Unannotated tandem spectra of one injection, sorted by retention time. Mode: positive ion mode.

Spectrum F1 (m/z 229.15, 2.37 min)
Product m/z,Relative
130.0864,392
116.0709,10000
86.0970,4946

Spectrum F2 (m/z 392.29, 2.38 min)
Product m/z,Relative
280.1615,207
168.0370,1089
167.0339,2256
150.0266,5010
149.0233,10000
113.1329,232

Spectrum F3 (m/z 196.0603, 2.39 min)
Product m/z,Relative
196.0602,2234
178.0849,228
178.0497,10000
175.0436,222
154.0497,2993
150.0549,240
136.0393,568
126.0548,366
120.0808,491
110.0601,644

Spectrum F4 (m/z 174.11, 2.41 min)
Product m/z,Relative
174.1125,578
156.1018,10000
146.0599,2225
139.0751,296
138.0913,431
126.0912,248
97.0653,266
95.0858,371

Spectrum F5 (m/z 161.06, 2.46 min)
Product m/z,Relative
148.0568,1906
139.0514,10000
137.9867,3435
135.0489,267
126.0438,3826
119.0018,314
117.0386,481
114.9714,979
113.0360,812
104.0308,386

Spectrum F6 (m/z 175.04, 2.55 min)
Product m/z,Relative
175.0438,6372
157.1054,751
155.0463,2991
146.0411,10000
133.0334,1710
126.0438,737
117.0385,209
98.0128,216
86.0969,293

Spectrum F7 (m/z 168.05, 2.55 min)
Product m/z,Relative
163.0280,211
155.0463,546
150.0266,225
148.0567,1946
146.0409,1763
144.9607,655
139.9820,1526
139.0515,10000
133.0335,401
126.9719,242
126.0438,3500
117.0385,737
116.9664,1955
113.0360,580
105.9633,240

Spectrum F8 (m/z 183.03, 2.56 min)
Product m/z,Relative
183.0300,1106
179.0001,265
165.0898,226
159.9690,1537
155.9747,212
154.0272,10000
145.0220,5259
141.9585,1459
141.0195,263
140.0298,3938
137.0595,217
134.9737,299
134.0300,344
132.9583,254
132.0143,627
131.9743,1840
131.0246,1482
125.0248,972
116.9631,269
113.9639,4424
103.0393,425
90.9480,282

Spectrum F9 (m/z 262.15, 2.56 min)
Product m/z,Relative
205.0972,251
189.0657,10000
188.0705,379
161.0707,420
156.0414,200
122.0603,388
100.0761,5205

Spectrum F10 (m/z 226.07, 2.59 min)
Product m/z,Relative
226.0710,4731
208.0951,748
208.0603,3879
198.0754,210
185.1279,423
184.0603,10000
182.0811,677
180.1020,490
180.0652,2251
166.0497,8550
140.0705,2979
120.0812,475

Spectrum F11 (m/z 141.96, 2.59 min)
Product m/z,Relative
139.0572,226
131.9742,4011
118.9624,516
113.9639,10000
108.9585,362
101.0794,2024
100.0761,1005
97.9688,249
90.9481,1881

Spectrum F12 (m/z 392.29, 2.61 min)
Product m/z,Relative
280.1618,236
245.1129,312
168.0372,1266
167.0338,2527
150.0266,4685
149.0232,10000

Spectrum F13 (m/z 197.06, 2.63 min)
Product m/z,Relative
197.0568,6069
168.0541,10000
159.0488,809
155.0460,546
151.0500,271
146.0410,2028
139.0514,746
133.0330,268
126.0437,303
123.0188,357
100.0760,250

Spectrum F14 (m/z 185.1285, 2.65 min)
Product m/z,Relative
185.1285,4858
168.1019,837
167.1070,244
139.0864,407
139.0752,200
126.0914,10000
121.1013,215
121.0651,344
117.9798,401
86.0970,459
83.0861,1655

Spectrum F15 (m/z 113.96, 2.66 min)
Product m/z,Relative
113.9639,3261
108.9585,2127
97.0653,304
96.0814,761
91.0578,863
91.0015,562
90.9481,10000
79.0549,909

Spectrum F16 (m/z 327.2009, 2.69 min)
Product m/z,Relative
327.2008,5049
283.1748,525
239.1484,526
221.1382,364
177.1120,2786
133.0859,9810
89.0602,10000
87.0445,209

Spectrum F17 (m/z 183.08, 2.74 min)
Product m/z,Relative
183.0776,10000
165.0742,421
163.0272,158
161.0645,3333
159.9690,581
155.9745,119
154.0273,83
148.0568,200
141.9587,600
139.0515,769
137.0962,81
137.0791,183
131.9742,772
126.0439,213
123.0806,125
113.9639,1846
105.0337,69
95.0858,70
90.9482,92

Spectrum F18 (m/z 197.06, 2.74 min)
Product m/z,Relative
197.0568,6079
168.0542,10000
159.0490,930
155.0463,704
151.0497,233
146.0410,2264
139.0515,616
126.0439,285
123.0188,392
100.0759,211

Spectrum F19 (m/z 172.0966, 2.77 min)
Product m/z,Relative
172.0966,4299
126.0914,10000
98.0967,341
83.0860,1080

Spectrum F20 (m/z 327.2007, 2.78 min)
Product m/z,Relative
327.2006,4631
283.1750,536
239.1481,558
221.1381,412
195.1224,235
177.1121,2512
133.0859,9443
89.0602,10000

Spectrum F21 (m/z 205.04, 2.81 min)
Product m/z,Relative
205.0430,353
188.0702,377
176.0405,1443
167.0350,3770
163.0320,256
161.0712,251
154.0273,10000
147.0375,226
145.0220,6060
140.0298,3315
131.0245,1407
125.0246,660
103.0392,579

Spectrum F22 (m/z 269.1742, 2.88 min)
Product m/z,Relative
269.1744,10000
251.1638,2695
233.1533,3721
221.1533,369
215.1428,1287
205.1585,870
193.1222,1298
191.1428,1204
187.1480,630
179.1064,1089
175.1115,632
173.1324,692
163.1479,345
151.1117,1132
147.1167,378
135.0804,881
133.1010,504
109.1015,400
107.0859,433
95.0859,430
93.0702,359
81.0704,392

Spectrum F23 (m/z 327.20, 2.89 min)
Product m/z,Relative
327.2009,4517
283.1750,534
239.1483,468
221.1381,319
208.0287,654
182.0490,389
177.1120,2544
133.0859,9180
107.0707,206
89.0602,10000
87.0445,243

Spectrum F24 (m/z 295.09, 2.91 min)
Product m/z,Relative
277.0750,5273
251.0958,10000
220.0768,327
89.0602,337
87.0445,450
86.0968,210

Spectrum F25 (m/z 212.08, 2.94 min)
Product m/z,Relative
212.0801,10000
190.0670,871
183.0776,8721
181.0625,249
174.0725,1384
168.0542,495
161.0645,4458
159.0489,242
152.0594,999
148.0568,330
146.0410,389
139.0514,1925
126.0438,280

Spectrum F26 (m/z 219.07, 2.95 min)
Product m/z,Relative
219.0699,8296
196.0674,225
190.0672,10000
181.0619,2642
168.0541,4880
161.0645,997
159.0489,1157
155.0463,434
146.0422,1279
139.0515,693
126.0438,228

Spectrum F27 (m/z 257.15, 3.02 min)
Product m/z,Relative
257.1505,754
239.1386,9668
211.1439,10000
155.0813,717
143.0816,475
98.0604,1859
86.0969,6294

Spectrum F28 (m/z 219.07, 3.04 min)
Product m/z,Relative
219.0698,8965
197.1020,299
196.0674,380
190.0672,10000
181.0620,3103
168.0542,5869
161.0645,1004
159.0490,980
155.0465,620
146.0415,1398
139.0515,605
126.0441,228
87.0445,449

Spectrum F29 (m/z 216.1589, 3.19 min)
Product m/z,Relative
216.1592,10000
198.1487,851
180.1381,3550
152.1432,515
137.1324,307
135.1172,71
126.0914,2009
95.0859,231
83.0860,511
82.0656,124
81.0704,83

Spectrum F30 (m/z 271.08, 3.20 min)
Product m/z,Relative
271.0836,393
249.0417,537
248.0794,914
242.0802,377
233.0743,3066
220.0666,995
211.0613,7910
205.0159,244
198.0535,302
189.0482,8530
176.0405,723
169.0508,224
167.0351,5542
154.0273,10000
145.0220,7192
140.0299,2612
131.0247,1104
125.0248,382
103.0393,3792

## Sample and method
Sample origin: Homo sapiens
Instrument: Q Exactive
Study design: Fecal samples from participants of a citizen-science gut microbiome project (American Gut and UK gut) were analysed by mass spectrometry.
Sample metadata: material: feces; method: Q Exactive
Dataset: AMG SeedGrant
Accession: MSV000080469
